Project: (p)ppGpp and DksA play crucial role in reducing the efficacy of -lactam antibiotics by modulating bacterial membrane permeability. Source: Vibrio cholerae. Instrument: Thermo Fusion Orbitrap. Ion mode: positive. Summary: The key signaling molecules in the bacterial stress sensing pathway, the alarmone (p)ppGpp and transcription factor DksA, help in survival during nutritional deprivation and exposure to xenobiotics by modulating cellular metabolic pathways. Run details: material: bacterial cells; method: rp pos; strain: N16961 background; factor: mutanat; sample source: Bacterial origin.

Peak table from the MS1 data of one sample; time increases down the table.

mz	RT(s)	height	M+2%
243.232	249	4.4e3	-
136.076	249	4.2e3	-
280.097	249	4.0e3	-
520.139	249	4.0e3	-
246.206	251	3.0e4	-
147.014	251	9.5e3	-
240.165	251	8.2e3	-
193.029	251	6.2e3	-
241.180	251	4.9e3	-
464.082	252	2.8e4	-
334.161	252	2.5e4	-
181.987	252	1.7e4	-
378.102	252	1.0e4	-
203.164	252	7.3e3	-
322.993	252	6.4e3	-
79.054	252	5.6e3	-
203.107	252	5.6e3	-
159.065	252	5.3e3	-
116.017	252	4.5e3	-
313.214	252	4.4e3	-
141.066	252	4.1e3	-
100.039	252	3.6e3	-
285.052	254	4.9e4	-
167.013	254	3.1e4	-
139.018	254	2.0e4	-
562.160	254	1.8e4	-
155.070	254	6.6e3	-
222.112	254	6.6e3	-
237.185	254	6.5e3	-
348.159	254	6.3e3	-
226.159	254	5.0e3	-
129.066	254	4.8e3	-
159.113	254	4.3e3	-
590.670	256	4.9e4	-
177.164	256	1.1e4	-
375.188	256	1.0e4	-
225.196	256	6.0e3	-
115.039	256	5.8e3	-
455.407	256	5.8e3	-
187.097	256	5.7e3	-
444.067	258	2.5e4	-
793.274	258	2.0e4	-
227.064	258	1.4e4	-
141.091	258	1.2e4	-
183.101	258	9.5e3	-
351.041	258	8.2e3	-
130.086	258	7.6e3	-
244.111	259	2.7e4	-
345.213	259	2.6e4	-
638.635	259	2.0e4	-
374.207	259	1.9e4	-
208.133	259	1.4e4	-
205.082	259	8.4e3	-
229.180	259	5.0e3	-
609.658	261	4.9e4	-
627.643	261	3.9e4	-
630.652	261	3.3e4	-
635.628	261	2.9e4	-
625.138	261	2.0e4	-
631.639	261	8.6e3	-
357.250	261	8.0e3	-
150.006	261	4.6e3	-
405.198	263	1.6e4	-
320.072	265	4.1e4	-
346.072	265	2.7e4	-
215.139	265	2.2e4	-
138.055	265	2.0e4	-
376.646	265	2.0e4	-
329.182	265	1.9e4	-
224.078	265	9.5e3	-
192.138	265	7.8e3	-
376.172	265	7.1e3	-
586.189	267	1.6e4	-
127.050	268	2.1e4	-
144.066	268	2.0e4	-
400.165	268	1.9e4	-
219.134	270	3.8e4	-
388.210	270	3.2e4	-
348.177	270	2.8e4	-
100.076	270	1.4e4	-
403.230	272	1.7e4	-
212.053	272	1.6e4	-
165.127	272	5.0e3	-
255.196	272	4.5e3	-
313.214	272	4.5e3	-
332.182	274	3.8e4	-
320.097	274	3.4e4	-
381.638	274	3.0e4	-
768.123	274	1.7e4	-
762.269	274	1.6e4	-
359.229	274	1.4e4	-
472.578	274	1.0e4	-
161.981	274	9.9e3	-
100.039	274	6.6e3	-
370.136	274	5.6e3	-
227.938	274	4.9e3	-
190.071	274	4.8e3	-
395.677	275	3.5e4	-
734.274	275	1.8e4	-
152.017	275	4.5e3	-
386.131	275	4.2e3	-
479.243	277	2.3e4	-
385.695	277	1.5e4	-
361.208	277	1.3e4	-
302.172	277	1.2e4	-
362.192	277	1.1e4	-
229.180	277	5.5e3	-
222.113	277	3.8e3	-
347.193	279	3.8e4	-
286.176	279	1.5e4	-
389.203	279	9.3e3	-
265.253	279	6.4e3	-
307.191	279	5.7e3	-
290.171	281	1.6e4	-
391.109	281	5.1e3	-
148.976	282	3.0e4	-
253.216	282	1.0e4	-
357.067	282	5.4e3	-
85.029	282	4.9e3	-
141.055	282	3.8e3	-
246.145	284	4.0e4	-
248.967	284	6.3e3	-
169.086	284	6.0e3	-
177.007	284	6.0e3	-
164.979	284	5.6e3	-
187.097	284	5.3e3	-
196.003	284	4.9e3	-
548.090	286	8.3e3	-
115.039	286	7.0e3	-
390.187	286	6.0e3	-
139.050	286	5.6e3	-
159.113	286	5.0e3	-
359.211	286	4.2e3	-
197.116	286	4.2e3	-
537.099	288	2.6e4	-
403.219	288	2.2e4	-
283.126	288	2.0e4	-
199.133	288	7.0e3	-
253.253	288	5.8e3	-
128.115	288	4.3e3	-
320.182	290	1.5e4	-
281.150	290	1.1e4	-
243.134	290	7.7e3	-
376.154	290	6.4e3	-
151.975	290	5.8e3	-
205.012	290	4.8e3	-
141.066	290	4.6e3	-
129.066	290	4.3e3	-
250.103	291	4.4e4	-
215.066	291	4.3e4	-
271.033	291	2.4e4	-
201.149	291	1.1e4	-
400.146	291	1.0e4	-
151.075	291	8.2e3	-
275.124	291	6.1e3	-
222.149	291	4.6e3	-
185.006	291	4.5e3	-
217.105	293	2.8e4	-
187.071	293	2.5e4	-
165.127	293	7.5e3	-
259.227	293	7.5e3	-
398.131	293	6.4e3	-
237.185	293	6.1e3	-
317.029	293	5.8e3	-
227.164	293	4.4e3	-
346.197	295	4.5e4	-
274.176	295	2.8e4	-
195.123	295	2.1e4	-
334.197	295	8.7e3	-
211.206	295	5.8e3	-
224.067	295	5.3e3	-
212.121	297	2.8e4	-
123.044	297	1.4e4	-
423.235	297	1.2e4	-
155.070	297	6.4e3	-
563.555	297	5.8e3	-
115.039	297	4.9e3	-
233.059	298	3.9e4	-
671.852	298	2.9e4	-
367.872	298	2.4e4	-
422.222	298	1.9e4	-
295.090	298	7.6e3	-
403.128	300	4.1e4	-
247.129	300	4.0e4	-
316.684	300	1.9e4	-
141.091	300	1.4e4	-
183.101	300	9.0e3	-
79.054	300	7.0e3	-
129.055	300	7.0e3	-
103.978	300	5.3e3	-
302.145	300	4.7e3	-
165.139	300	4.5e3	-
594.158	300	4.3e3	-
243.134	302	4.1e4	-
318.166	302	2.6e4	-
332.280	302	6.0e3	-
145.086	302	4.7e3	-
304.187	304	3.0e4	-
332.182	304	2.7e4	-
380.687	304	1.6e4	-
385.742	304	1.4e4	-
146.081	304	5.6e3	-
110.105	304	4.7e3	-
128.107	304	4.2e3	-
165.091	306	1.7e4	-
469.099	306	5.6e3	-
163.148	306	5.4e3	-
168.008	306	5.4e3	-
520.139	306	4.9e3	-
392.288	306	4.3e3	-
364.065	307	4.6e4	-
185.042	307	5.8e3	-
137.060	307	5.1e3	-
221.084	307	4.1e3	-
359.265	309	1.1e4	-
159.102	309	8.2e3	-
131.118	309	6.8e3	-
417.235	309	5.5e3	-
280.097	309	5.0e3	-
203.128	311	5.0e3	-
233.059	313	2.0e4	-
315.156	313	6.2e3	-
164.980	313	4.6e3	-
137.030	313	4.0e3	-
258.170	314	3.1e4	-
517.262	314	9.2e3	-
161.096	314	7.0e3	-
299.126	314	5.5e3	-
227.164	314	5.3e3	-
255.268	314	4.4e3	-
224.067	314	4.3e3	-
785.331	316	4.1e4	-
752.225	316	3.8e4	-
376.616	316	3.5e4	-
247.640	316	2.4e4	-
384.599	316	1.9e4	-
404.127	316	1.1e4	-
754.201	316	8.4e3	-
433.230	316	7.7e3	-
248.967	316	6.5e3	-
377.208	318	2.8e4	-
316.212	318	2.5e4	-
280.129	318	1.5e4	-
238.079	318	6.7e3	-
181.002	318	5.3e3	-
289.237	318	3.7e3	-
121.008	320	3.1e4	-
169.047	320	1.9e4	-
265.196	320	9.8e3	-
163.112	320	5.4e3	-
150.006	320	4.8e3	-
125.133	320	4.5e3	-
162.991	321	3.8e4	-
457.678	321	3.2e4	-
370.136	321	1.8e4	-
167.107	321	1.7e4	-
153.052	321	8.3e3	-
479.143	321	6.6e3	-
129.055	321	6.4e3	-
193.122	321	4.9e3	-
158.081	321	4.9e3	-
332.218	323	3.4e4	-
300.192	323	3.0e4	-
361.207	323	9.7e3	-
181.084	323	5.3e3	-
152.969	323	4.2e3	-
141.091	325	1.6e4	-
125.042	325	9.7e3	-
359.229	327	9.0e3	-
171.102	327	8.4e3	-
237.182	327	6.5e3	-
159.969	327	5.8e3	-
165.139	327	4.6e3	-
460.241	329	1.1e4	-
345.043	329	8.8e3	-
348.160	329	7.4e3	-
118.050	329	7.4e3	-
88.991	329	5.4e3	-
227.079	330	3.9e4	-
560.070	330	1.7e4	-
214.090	330	7.4e3	-
364.617	332	4.2e4	-
261.131	332	4.2e4	-
227.175	332	3.9e4	-
239.149	332	3.0e4	-
750.210	332	1.7e4	-
129.054	332	5.2e3	-
109.101	334	4.4e4	-
402.212	334	2.4e4	-
389.203	334	1.1e4	-
384.772	334	8.1e3	-
138.055	334	7.9e3	-
172.141	334	4.9e3	-
158.126	334	4.6e3	-
223.096	334	4.3e3	-
330.202	336	3.4e4	-
540.733	336	2.3e4	-
348.177	336	9.7e3	-
217.107	336	7.0e3	-
193.029	336	6.3e3	-
241.205	336	6.2e3	-
164.980	336	4.2e3	-
251.016	337	4.1e4	-
423.240	337	3.7e4	-
76.039	337	5.1e3	-
173.154	337	4.3e3	-
100.039	337	4.1e3	-
175.097	337	3.8e3	-
85.101	339	4.3e4	-
253.025	339	2.7e4	-
267.134	339	2.5e4	-
181.029	339	2.1e4	-
141.091	339	1.2e4	-
529.266	339	9.8e3	-
132.066	339	9.5e3	-
376.172	339	8.8e3	-
118.069	339	8.0e3	-
241.954	339	7.1e3	-
417.235	339	7.0e3	-
100.112	339	6.1e3	-
177.007	339	5.8e3	-
212.053	339	5.0e3	-
199.095	339	4.3e3	-
177.992	339	4.2e3	-
196.004	341	3.0e4	-
333.300	341	1.2e4	-
188.038	341	5.8e3	-
161.096	341	5.7e3	-
393.298	341	5.4e3	-
139.139	341	4.6e3	-
143.997	341	4.1e3	-
792.080	343	2.0e4	-
251.145	343	1.9e4	-
171.063	343	1.5e4	-
397.046	343	1.3e4	-
256.093	343	8.5e3	-
115.038	343	5.3e3	-
289.274	345	1.3e4	-
113.019	345	5.3e3	-
250.103	345	4.4e3	-
100.084	345	4.3e3	-
179.105	345	4.2e3	-
118.094	345	4.0e3	-
167.013	346	3.3e4	-
113.060	346	1.8e4	-
513.303	346	1.1e4	-
163.112	346	6.2e3	-
430.088	346	4.4e3	-
71.086	348	2.6e4	-
378.169	348	2.6e4	-
148.976	348	2.5e4	-
511.763	348	1.5e4	-
131.070	348	6.6e3	-
193.122	348	4.3e3	-
162.991	350	4.1e4	-
556.823	350	2.3e4	-
300.192	350	1.1e4	-
211.206	350	6.6e3	-
253.253	350	5.6e3	-
243.232	350	4.6e3	-
359.265	352	3.9e4	-
314.207	352	3.9e4	-
326.038	352	2.8e4	-
180.136	352	2.4e4	-
460.240	352	2.1e4	-
474.256	352	2.0e4	-
165.091	352	1.6e4	-
371.718	352	1.5e4	-
393.083	352	8.8e3	-
179.143	352	7.6e3	-
247.227	352	7.2e3	-
343.198	352	6.1e3	-
514.293	353	4.9e4	-
286.176	353	6.4e3	-
281.248	353	5.9e3	-
391.109	353	5.9e3	-
387.097	353	4.1e3	-
130.159	355	1.2e4	-
280.994	355	8.6e3	-
344.207	355	7.7e3	-
110.105	355	5.8e3	-
137.030	355	4.3e3	-
174.076	355	3.8e3	-
141.091	357	1.5e4	-
203.016	357	7.9e3	-
86.060	357	7.0e3	-
229.180	357	7.0e3	-
159.969	357	5.6e3	-
143.082	357	5.3e3	-
279.272	357	4.3e3	-
243.196	357	4.3e3	-
357.067	357	4.3e3	-
313.214	359	6.8e3	-
149.096	359	5.2e3	-
129.066	359	4.6e3	-
280.097	359	4.5e3	-
690.367	361	1.4e4	-
359.211	361	7.0e3	-
150.006	361	6.2e3	-
153.007	361	4.1e3	-
